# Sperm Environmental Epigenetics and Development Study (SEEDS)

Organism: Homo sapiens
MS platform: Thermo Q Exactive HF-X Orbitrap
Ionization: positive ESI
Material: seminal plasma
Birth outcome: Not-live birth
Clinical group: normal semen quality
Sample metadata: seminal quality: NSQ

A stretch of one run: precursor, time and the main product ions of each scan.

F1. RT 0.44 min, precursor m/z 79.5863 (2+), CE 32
<pre>
84.0809 : 999
57.0576 : 812
70.0653 : 257
58.0654 : 204
72.0809 : 163
55.0547 : 121
56.0498 : 96
112.1120 : 96
71.0733 : 53
82.0654 : 46
57.5596 : 44
85.0844 : 40
</pre>

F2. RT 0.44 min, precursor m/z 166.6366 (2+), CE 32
<pre>
112.1123 : 999
149.6101 : 878
86.0601 : 728
84.0445 : 692
129.1389 : 676
84.0809 : 486
85.0889 : 438
58.0654 : 323
84.9598 : 315
130.0501 : 304
72.0811 : 225
187.1088 : 207
98.0965 : 205
158.6151 : 198
98.0603 : 197
110.0964 : 196
115.1228 : 183
93.6022 : 150
124.0759 : 136
126.6076 : 131
150.1116 : 119
71.0735 : 110
184.1810 : 104
120.0815 : 101
126.0927 : 95
113.1155 : 94
92.5945 : 92
258.1831 : 87
</pre>

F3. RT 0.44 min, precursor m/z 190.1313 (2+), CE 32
<pre>
98.0965 : 999
172.0609 : 980
112.1121 : 677
84.0808 : 544
103.1231 : 514
58.0654 : 344
163.6078 : 294
129.1385 : 287
81.0335 : 259
155.1553 : 231
97.0287 : 230
72.0810 : 222
172.6127 : 212
144.0653 : 180
172.1812 : 178
70.0652 : 164
86.0965 : 163
172.1201 : 121
235.1304 : 119
127.1230 : 113
126.0554 : 104
115.1235 : 85
174.0775 : 75
74.0595 : 65
110.0965 : 63
218.1035 : 63
212.0920 : 50
85.0884 : 47
</pre>

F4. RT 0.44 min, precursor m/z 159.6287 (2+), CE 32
<pre>
112.1123 : 999
130.9820 : 833
129.1389 : 716
98.0966 : 580
70.0289 : 568
144.9977 : 537
84.0809 : 422
146.0813 : 388
116.9663 : 376
72.0808 : 369
58.0654 : 366
80.9452 : 244
156.9973 : 210
112.0761 : 206
100.0758 : 179
203.2238 : 161
112.9714 : 160
128.0710 : 160
142.0867 : 150
74.0239 : 146
86.0604 : 146
70.0652 : 115
98.9553 : 110
69.0337 : 101
85.0889 : 98
103.1224 : 97
141.0016 : 95
86.0969 : 95
</pre>

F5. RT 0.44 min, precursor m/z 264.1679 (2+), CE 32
<pre>
110.0716 : 999
84.0809 : 688
129.1022 : 542
176.0927 : 427
98.0966 : 330
226.1421 : 252
246.1499 : 233
255.1521 : 212
186.1361 : 190
195.0872 : 175
129.1388 : 157
112.1126 : 152
204.1331 : 136
69.0334 : 125
97.0290 : 121
158.0816 : 111
85.0281 : 103
217.6290 : 85
221.1487 : 79
237.1501 : 76
98.0842 : 76
127.0393 : 72
226.6430 : 66
96.0807 : 66
74.0600 : 64
431.0626 : 63
212.1149 : 58
156.0782 : 57
</pre>

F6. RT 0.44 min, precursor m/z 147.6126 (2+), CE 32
<pre>
73.0844 : 999
72.0809 : 909
113.1156 : 577
130.1422 : 373
112.1127 : 107
58.0653 : 67
75.0916 : 58
84.0806 : 56
118.9426 : 56
85.0843 : 48
74.9528 : 38
59.0686 : 36
76.0954 : 32
</pre>

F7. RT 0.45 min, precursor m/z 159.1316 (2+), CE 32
<pre>
112.1122 : 999
130.9820 : 692
129.1388 : 649
98.0964 : 645
70.0289 : 518
84.0809 : 449
144.9977 : 413
72.0809 : 401
146.0813 : 392
58.0654 : 390
116.9664 : 345
112.0762 : 239
142.0865 : 200
80.9453 : 188
203.2230 : 186
156.9974 : 181
100.0758 : 178
86.0599 : 162
70.0653 : 146
128.0712 : 145
112.9713 : 144
85.0890 : 135
74.0236 : 128
86.0966 : 119
98.9555 : 115
114.0911 : 109
69.0337 : 100
103.1229 : 94
</pre>

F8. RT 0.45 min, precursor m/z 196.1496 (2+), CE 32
<pre>
149.9610 : 999
112.1124 : 784
105.9348 : 730
163.9412 : 619
167.9722 : 290
84.0812 : 269
123.9463 : 225
135.9455 : 223
117.9347 : 198
181.9512 : 184
129.1391 : 179
107.9503 : 130
89.9400 : 112
90.9476 : 111
131.9503 : 107
98.0966 : 101
72.9373 : 95
58.0653 : 94
118.9436 : 93
55.9343 : 84
187.6377 : 84
385.4853 : 75
178.9876 : 70
51.6468 : 61
</pre>

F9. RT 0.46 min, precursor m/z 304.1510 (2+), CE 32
<pre>
110.0715 : 999
304.1511 : 919
84.0808 : 461
195.0875 : 413
230.6244 : 411
129.1025 : 361
314.1357 : 274
148.0607 : 187
276.1553 : 163
258.1432 : 157
152.5790 : 146
167.0935 : 144
102.0551 : 125
231.1244 : 125
239.6295 : 120
295.1436 : 106
84.0444 : 101
295.6405 : 81
178.0609 : 77
323.1838 : 64
266.1599 : 62
130.0502 : 60
332.1445 : 60
122.0712 : 55
286.1398 : 52
288.1464 : 47
470.2339 : 46
240.1322 : 46
</pre>

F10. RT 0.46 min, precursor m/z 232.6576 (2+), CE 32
<pre>
160.0969 : 999
143.1177 : 631
126.0915 : 493
163.1077 : 368
112.0757 : 367
125.1077 : 299
82.0654 : 270
100.0758 : 241
142.0869 : 230
322.1992 : 221
158.9271 : 197
118.0867 : 187
176.9335 : 162
84.0808 : 141
108.0811 : 133
250.9361 : 132
218.9847 : 131
214.9176 : 119
205.1191 : 118
84.9596 : 112
186.9234 : 105
114.0908 : 95
204.9321 : 94
96.0809 : 77
161.1004 : 72
98.0968 : 71
72.0810 : 63
194.9447 : 57
</pre>

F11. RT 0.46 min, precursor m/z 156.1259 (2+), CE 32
<pre>
112.1122 : 999
110.0725 : 757
84.0808 : 591
98.0967 : 457
147.6126 : 339
72.0810 : 263
69.0338 : 262
58.0655 : 252
70.0652 : 226
113.1157 : 152
133.5975 : 150
129.1393 : 147
99.1002 : 145
110.0960 : 143
133.6143 : 140
84.9596 : 124
84.9439 : 107
85.0877 : 104
118.1055 : 104
119.5989 : 102
112.0751 : 97
100.9386 : 94
126.1146 : 91
85.0759 : 90
138.6070 : 88
111.0773 : 87
94.0652 : 82
71.0728 : 81
</pre>

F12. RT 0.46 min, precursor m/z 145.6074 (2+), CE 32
<pre>
72.0809 : 999
112.1121 : 366
129.1387 : 232
75.0919 : 75
58.0655 : 50
</pre>

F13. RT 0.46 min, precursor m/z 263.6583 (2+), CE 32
<pre>
244.9129 : 999
200.9236 : 602
110.0716 : 414
84.0810 : 334
218.9352 : 325
232.9232 : 273
263.6588 : 254
176.0920 : 229
245.9152 : 227
129.1029 : 184
182.9126 : 170
246.1499 : 163
98.0965 : 154
84.9598 : 146
186.1369 : 116
245.1431 : 110
158.0832 : 100
249.9288 : 95
204.9275 : 92
114.9869 : 92
201.9251 : 91
129.1392 : 89
238.0892 : 74
255.1574 : 74
112.1121 : 72
88.9524 : 70
216.9552 : 68
86.9922 : 66
</pre>

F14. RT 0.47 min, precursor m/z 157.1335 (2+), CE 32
<pre>
110.0717 : 999
112.1121 : 848
70.0653 : 737
84.0808 : 697
157.1337 : 635
84.9597 : 477
84.9440 : 468
100.9388 : 426
139.1234 : 393
98.0967 : 389
126.0916 : 386
133.5900 : 316
128.9338 : 254
72.0809 : 253
111.0787 : 250
100.0755 : 246
92.9495 : 207
58.0653 : 201
88.9525 : 189
104.0655 : 186
146.9436 : 165
82.0652 : 146
82.9286 : 135
129.1389 : 135
127.0686 : 131
84.0443 : 127
89.1074 : 121
128.9874 : 120
</pre>

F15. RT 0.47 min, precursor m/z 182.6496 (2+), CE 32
<pre>
112.1122 : 999
129.1389 : 617
98.0965 : 545
84.0808 : 515
126.6070 : 384
58.0654 : 359
69.0338 : 289
97.0286 : 256
176.0923 : 246
147.6124 : 245
103.1232 : 245
156.6181 : 219
158.0818 : 203
155.1543 : 171
72.0809 : 157
61.0289 : 145
110.0607 : 139
203.2238 : 131
114.1154 : 121
127.0388 : 117
85.0288 : 113
94.0653 : 104
135.1207 : 101
70.0653 : 99
86.0602 : 93
165.6229 : 93
74.0607 : 90
112.0751 : 89
</pre>

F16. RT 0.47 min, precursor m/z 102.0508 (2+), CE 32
<pre>
71.0731 : 999
72.0809 : 523
85.0887 : 432
112.1123 : 392
58.0654 : 372
57.0576 : 245
84.0809 : 204
71.5748 : 74
129.1390 : 59
84.9599 : 51
85.5906 : 44
70.0652 : 36
</pre>

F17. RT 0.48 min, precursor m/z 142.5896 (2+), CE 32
<pre>
110.0714 : 999
84.0809 : 344
98.9596 : 223
83.0423 : 167
111.0743 : 102
84.9439 : 83
130.0865 : 74
155.0932 : 67
67.0544 : 62
100.9387 : 57
156.0764 : 54
128.9343 : 51
66.9336 : 45
110.9228 : 45
83.0605 : 37
85.0648 : 34
85.0842 : 31
</pre>

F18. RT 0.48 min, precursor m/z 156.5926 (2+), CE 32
<pre>
110.0715 : 999
70.0653 : 584
133.5901 : 347
111.0791 : 228
104.0657 : 194
84.9599 : 164
112.0872 : 154
84.9441 : 152
112.1125 : 150
100.9390 : 137
127.0686 : 129
175.1193 : 117
60.0559 : 116
84.0808 : 111
95.0606 : 89
128.9337 : 88
92.9496 : 74
98.0966 : 71
88.9527 : 70
83.0605 : 63
72.0810 : 56
58.0655 : 51
139.0737 : 49
134.0911 : 46
82.0526 : 41
146.9453 : 41
156.5930 : 41
69.0338 : 35
</pre>

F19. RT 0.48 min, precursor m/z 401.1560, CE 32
<pre>
271.1978 : 999
287.1755 : 690
401.1562 : 208
372.9410 : 150
240.9535 : 94
390.9205 : 70
243.2035 : 53
354.9337 : 50
258.9271 : 44
276.9382 : 30
</pre>

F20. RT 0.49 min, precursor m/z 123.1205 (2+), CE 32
<pre>
86.9927 : 999
95.0493 : 967
68.9824 : 516
86.9561 : 304
105.0042 : 287
123.1168 : 207
81.0703 : 181
72.0807 : 177
84.9606 : 177
87.9939 : 126
160.8956 : 100
</pre>

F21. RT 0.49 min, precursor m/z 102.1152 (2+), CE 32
<pre>
71.0731 : 999
72.0809 : 490
84.9598 : 418
112.1122 : 399
85.0887 : 389
58.0655 : 369
57.0576 : 226
84.0809 : 186
71.5743 : 88
129.1389 : 62
85.5900 : 56
71.9520 : 46
70.0652 : 40
</pre>

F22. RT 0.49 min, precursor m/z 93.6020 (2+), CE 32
<pre>
71.0730 : 999
57.0576 : 472
112.1121 : 424
72.0809 : 312
58.0654 : 198
84.0807 : 191
85.0889 : 129
70.0650 : 91
71.5749 : 84
</pre>

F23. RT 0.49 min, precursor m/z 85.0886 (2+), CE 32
<pre>
71.9520 : 999
71.0732 : 768
57.0575 : 606
112.1122 : 417
70.0653 : 393
56.9650 : 277
56.0498 : 135
55.0547 : 132
58.0656 : 75
71.5750 : 65
85.0881 : 65
55.9572 : 64
72.0809 : 52
113.1160 : 41
83.0854 : 40
102.9704 : 36
</pre>

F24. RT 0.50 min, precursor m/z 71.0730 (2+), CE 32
<pre>
55.0546 : 999
84.0808 : 903
57.0576 : 744
56.0498 : 600
112.1119 : 379
58.0653 : 203
71.0728 : 170
82.0648 : 167
67.0542 : 165
68.0494 : 88
98.0962 : 48
83.0857 : 46
67.3217 : 46
112.5849 : 41
110.4042 : 37
</pre>

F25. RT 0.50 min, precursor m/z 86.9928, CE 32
<pre>
68.9823 : 999
86.9928 : 286
</pre>

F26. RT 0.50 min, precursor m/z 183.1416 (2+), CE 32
<pre>
112.1120 : 999
98.0963 : 776
129.1388 : 705
84.0809 : 584
126.6068 : 436
58.0653 : 393
97.0283 : 350
103.1230 : 296
69.0338 : 277
176.0924 : 265
158.0815 : 256
72.0809 : 243
147.6119 : 219
85.0281 : 198
61.0284 : 188
156.6182 : 187
155.1535 : 163
132.6066 : 142
86.0600 : 133
127.0386 : 120
172.1786 : 119
115.1225 : 113
85.0883 : 111
110.0598 : 110
203.2211 : 104
112.0756 : 103
120.6067 : 102
129.1195 : 99
</pre>

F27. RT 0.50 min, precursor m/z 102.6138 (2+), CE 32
<pre>
84.9598 : 999
71.0731 : 711
72.0808 : 357
58.0654 : 276
112.1121 : 257
85.0887 : 250
57.0577 : 165
84.0809 : 137
71.9525 : 100
71.5747 : 72
85.5905 : 36
56.9652 : 33
</pre>

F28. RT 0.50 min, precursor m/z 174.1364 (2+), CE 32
<pre>
112.1123 : 999
98.0965 : 755
98.9597 : 500
84.0808 : 482
58.0653 : 439
129.1389 : 427
128.9338 : 391
84.9601 : 270
84.9434 : 243
176.0924 : 236
72.0811 : 226
97.0287 : 220
103.1237 : 212
142.9497 : 195
69.0336 : 194
100.9385 : 166
86.0602 : 146
147.6126 : 143
126.6080 : 142
158.0820 : 140
85.0287 : 131
70.0656 : 116
127.0396 : 116
155.1550 : 102
128.9865 : 97
61.0286 : 92
165.6241 : 92
86.0968 : 90
</pre>

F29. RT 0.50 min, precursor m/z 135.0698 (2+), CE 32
<pre>
84.9598 : 999
70.9799 : 343
88.9901 : 216
88.9522 : 164
84.0809 : 163
98.0966 : 139
116.9854 : 122
226.0931 : 66
137.9890 : 53
89.3319 : 47
</pre>

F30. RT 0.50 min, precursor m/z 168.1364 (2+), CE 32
<pre>
105.9349 : 999
84.9598 : 969
112.1122 : 678
149.9603 : 654
98.0965 : 644
146.0815 : 588
84.0809 : 417
85.9632 : 411
58.0654 : 315
123.9454 : 285
129.1388 : 251
124.9740 : 179
128.0712 : 172
72.0804 : 169
103.1230 : 164
71.9294 : 148
89.9401 : 137
69.0335 : 137
86.0602 : 134
117.9352 : 132
72.9375 : 131
150.5471 : 131
90.9472 : 127
159.1163 : 119
159.0603 : 108
155.1539 : 107
70.0656 : 99
150.0550 : 97
</pre>

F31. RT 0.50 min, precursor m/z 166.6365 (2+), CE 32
<pre>
84.9598 : 999
130.9655 : 131
112.1121 : 69
149.6100 : 63
148.9758 : 51
102.9704 : 48
86.0601 : 48
84.0445 : 45
129.1387 : 44
84.0809 : 36
</pre>

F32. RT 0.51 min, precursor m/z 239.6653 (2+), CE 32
<pre>
84.9598 : 999
212.9050 : 338
220.9442 : 160
230.9155 : 102
102.9705 : 84
160.0969 : 60
84.0809 : 59
194.8946 : 58
139.1234 : 57
157.1341 : 50
88.9527 : 49
256.8940 : 42
221.9442 : 35
</pre>

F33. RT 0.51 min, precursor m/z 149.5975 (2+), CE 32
<pre>
84.9598 : 999
126.5950 : 234
105.9357 : 131
123.0795 : 100
171.4205 : 49
70.9800 : 45
59.5929 : 44
</pre>

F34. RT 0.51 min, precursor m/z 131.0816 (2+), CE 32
<pre>
84.9598 : 999
84.0809 : 140
85.0845 : 110
102.9378 : 73
86.9429 : 70
84.9280 : 58
101.5632 : 58
78.5604 : 56
129.1028 : 41
112.9221 : 36
64.5631 : 36
91.0527 : 34
</pre>

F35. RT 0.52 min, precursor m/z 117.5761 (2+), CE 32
<pre>
84.9598 : 999
100.1121 : 72
84.0808 : 68
72.0810 : 41
60.0448 : 40
71.9520 : 39
70.9799 : 39
</pre>

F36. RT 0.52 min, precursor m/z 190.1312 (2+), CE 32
<pre>
84.9599 : 999
100.9583 : 644
144.9480 : 492
99.9607 : 423
172.9796 : 420
133.0717 : 386
98.0966 : 385
126.9375 : 375
172.0621 : 369
84.0810 : 361
112.1122 : 344
130.9326 : 316
172.9441 : 305
162.9592 : 291
208.9620 : 282
103.1240 : 233
129.9352 : 233
148.9436 : 227
143.9512 : 210
86.9432 : 202
128.9545 : 200
161.9623 : 187
207.9675 : 181
129.1397 : 164
147.9465 : 161
127.9543 : 158
163.6081 : 152
82.9470 : 147
</pre>

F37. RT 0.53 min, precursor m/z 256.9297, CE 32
<pre>
84.9598 : 999
212.9051 : 458
194.8945 : 322
211.0231 : 178
238.8841 : 154
229.0341 : 143
84.0810 : 92
230.9156 : 75
193.9980 : 48
198.9236 : 44
242.9123 : 37
</pre>

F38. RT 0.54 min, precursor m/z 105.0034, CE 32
<pre>
68.9823 : 999
86.9927 : 597
105.0030 : 148
76.1221 : 46
</pre>

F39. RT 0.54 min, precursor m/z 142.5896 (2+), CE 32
<pre>
110.0714 : 999
98.9595 : 378
84.0810 : 286
83.0423 : 174
84.9441 : 133
100.9385 : 109
111.0745 : 104
110.9236 : 86
130.0869 : 85
66.9335 : 70
128.9342 : 69
67.0547 : 65
156.0766 : 51
155.0939 : 51
85.0651 : 40
83.0598 : 38
142.5915 : 37
138.0675 : 35
</pre>

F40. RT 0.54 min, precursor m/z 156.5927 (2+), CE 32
<pre>
110.0714 : 999
111.0751 : 57
95.0606 : 51
</pre>

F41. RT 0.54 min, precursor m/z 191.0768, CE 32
<pre>
191.0768 : 999
122.9255 : 5
</pre>

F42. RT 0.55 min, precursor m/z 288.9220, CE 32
<pre>
90.9768 : 999
220.9347 : 504
</pre>

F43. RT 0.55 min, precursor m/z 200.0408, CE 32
<pre>
200.0407 : 999
117.9874 : 13
62.9819 : 9
50.0068 : 8
132.0528 : 6
50.0128 : 6
</pre>

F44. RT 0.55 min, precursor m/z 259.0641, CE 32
<pre>
191.0767 : 999
122.9246 : 241
</pre>

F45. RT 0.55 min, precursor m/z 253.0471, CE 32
<pre>
253.0480 : 999
90.9757 : 8
60.9741 : 8
</pre>

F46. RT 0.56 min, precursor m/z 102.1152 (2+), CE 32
<pre>
84.9598 : 999
71.0731 : 144
84.0808 : 118
71.9520 : 105
85.0887 : 75
72.0808 : 73
58.0654 : 60
112.1121 : 51
57.0577 : 32
56.9650 : 30
</pre>

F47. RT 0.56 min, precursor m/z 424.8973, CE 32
<pre>
220.9345 : 999
90.9767 : 923
288.9214 : 748
106.9508 : 108
257.0618 : 32
</pre>

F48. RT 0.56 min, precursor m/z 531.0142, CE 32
<pre>
191.0767 : 999
327.0511 : 239
259.0641 : 63
122.9247 : 59
</pre>

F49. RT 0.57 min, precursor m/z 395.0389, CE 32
<pre>
191.0768 : 999
122.9247 : 342
327.0499 : 56
259.0646 : 52
190.9129 : 37
</pre>

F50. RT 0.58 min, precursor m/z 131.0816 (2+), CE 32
<pre>
85.0845 : 999
84.0809 : 370
78.5604 : 92
101.5632 : 87
84.9597 : 72
102.9374 : 69
86.9429 : 62
129.1029 : 53
84.9271 : 44
64.5629 : 44
88.0759 : 40
</pre>

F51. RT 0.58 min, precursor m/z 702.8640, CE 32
<pre>
226.9515 : 999
158.9642 : 397
90.9767 : 364
362.9265 : 268
430.9146 : 88
294.9384 : 68
</pre>
